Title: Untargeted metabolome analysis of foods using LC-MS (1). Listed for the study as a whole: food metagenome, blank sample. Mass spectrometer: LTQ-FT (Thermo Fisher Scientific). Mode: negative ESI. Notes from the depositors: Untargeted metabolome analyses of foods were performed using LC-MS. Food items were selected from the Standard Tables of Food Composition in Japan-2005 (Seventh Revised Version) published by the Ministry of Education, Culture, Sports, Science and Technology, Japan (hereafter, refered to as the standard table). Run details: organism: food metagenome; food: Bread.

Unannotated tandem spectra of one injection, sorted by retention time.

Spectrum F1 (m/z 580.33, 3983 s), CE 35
520.38 (I=100); 521.30 (I=18)

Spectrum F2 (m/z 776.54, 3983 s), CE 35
716.44 (I=100); 689.63 (I=2)

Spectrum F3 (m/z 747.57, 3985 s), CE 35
688.62 (I=100); 687.73 (I=45)

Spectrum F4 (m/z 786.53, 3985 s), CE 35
699.48 (I=100); 419.33 (I=11); 283.34 (I=6); 417.25 (I=6); 281.39 (I=3); 415.30 (I=3); 437.39 (I=3); 279.24 (I=2)

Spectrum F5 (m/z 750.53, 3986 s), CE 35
691.52 (I=100); 690.65 (I=74)

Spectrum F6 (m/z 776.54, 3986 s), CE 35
716.43 (I=100); 688.02 (I=3)

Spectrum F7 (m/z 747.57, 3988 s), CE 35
688.71 (I=100); 687.61 (I=49)

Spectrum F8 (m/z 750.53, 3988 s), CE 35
691.56 (I=100); 690.45 (I=59)

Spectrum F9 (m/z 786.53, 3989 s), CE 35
699.46 (I=100); 700.42 (I=82); 419.40 (I=15); 417.31 (I=10); 281.29 (I=5); 283.29 (I=4); 415.31 (I=4); 418.24 (I=3); 420.30 (I=2)

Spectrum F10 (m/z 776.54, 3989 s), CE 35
716.57 (I=100); 715.94 (I=11); 417.21 (I=2)

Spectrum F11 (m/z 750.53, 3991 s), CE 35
691.48 (I=100); 690.55 (I=26)

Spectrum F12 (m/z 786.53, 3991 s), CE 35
699.38 (I=100); 700.44 (I=89); 419.29 (I=16); 417.39 (I=8); 283.39 (I=7); 420.25 (I=6); 281.42 (I=5); 437.55 (I=5); 279.34 (I=4); 416.54 (I=3); 415.30 (I=3); 418.36 (I=2)

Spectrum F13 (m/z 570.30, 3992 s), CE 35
520.35 (I=100); 509.39 (I=5); 510.47 (I=2)

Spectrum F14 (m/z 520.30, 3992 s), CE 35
295.26 (I=100); 484.15 (I=13); 277.25 (I=6); 482.16 (I=5); 195.16 (I=4); 446.19 (I=3); 485.12 (I=3); 224.18 (I=2); 242.12 (I=2); 448.39 (I=2)

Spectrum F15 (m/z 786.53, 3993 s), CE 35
699.44 (I=100); 700.50 (I=66); 419.34 (I=16); 417.32 (I=7); 283.27 (I=7); 420.30 (I=6); 415.35 (I=4); 418.30 (I=4); 279.14 (I=3); 281.38 (I=3); 437.40 (I=2); 416.12 (I=2)

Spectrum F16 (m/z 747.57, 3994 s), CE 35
689.67 (I=100); 688.57 (I=16); 704.12 (I=2)

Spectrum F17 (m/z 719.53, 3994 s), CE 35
659.64 (I=100)

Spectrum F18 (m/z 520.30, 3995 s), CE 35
295.34 (I=100); 484.21 (I=13); 277.24 (I=6); 482.20 (I=5); 195.08 (I=2); 483.09 (I=2)

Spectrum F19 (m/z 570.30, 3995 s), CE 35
520.34 (I=100); 509.42 (I=3); 533.89 (I=3); 510.46 (I=3)

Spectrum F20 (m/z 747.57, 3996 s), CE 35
689.58 (I=100); 688.58 (I=12)

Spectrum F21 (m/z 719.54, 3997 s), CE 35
659.56 (I=100)

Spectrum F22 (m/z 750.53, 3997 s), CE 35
692.50 (I=100); 691.58 (I=32); 690.28 (I=6); 735.21 (I=2)

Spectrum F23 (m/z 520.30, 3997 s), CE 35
295.26 (I=100); 484.17 (I=17); 277.19 (I=8); 482.26 (I=5); 195.15 (I=4); 446.37 (I=3)

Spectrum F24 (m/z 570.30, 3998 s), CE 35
520.33 (I=100); 509.43 (I=7); 534.10 (I=5); 510.40 (I=2)

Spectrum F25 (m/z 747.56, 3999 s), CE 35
687.60 (I=100)

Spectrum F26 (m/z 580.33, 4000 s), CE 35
520.34 (I=100)

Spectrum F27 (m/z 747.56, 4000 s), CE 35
689.61 (I=100); 688.66 (I=11); 687.65 (I=2)

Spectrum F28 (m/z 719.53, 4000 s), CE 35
659.62 (I=100); 701.51 (I=2)

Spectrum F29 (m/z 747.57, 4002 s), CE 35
687.58 (I=100)

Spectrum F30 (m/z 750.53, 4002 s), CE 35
690.54 (I=100); 689.92 (I=69); 689.13 (I=10)
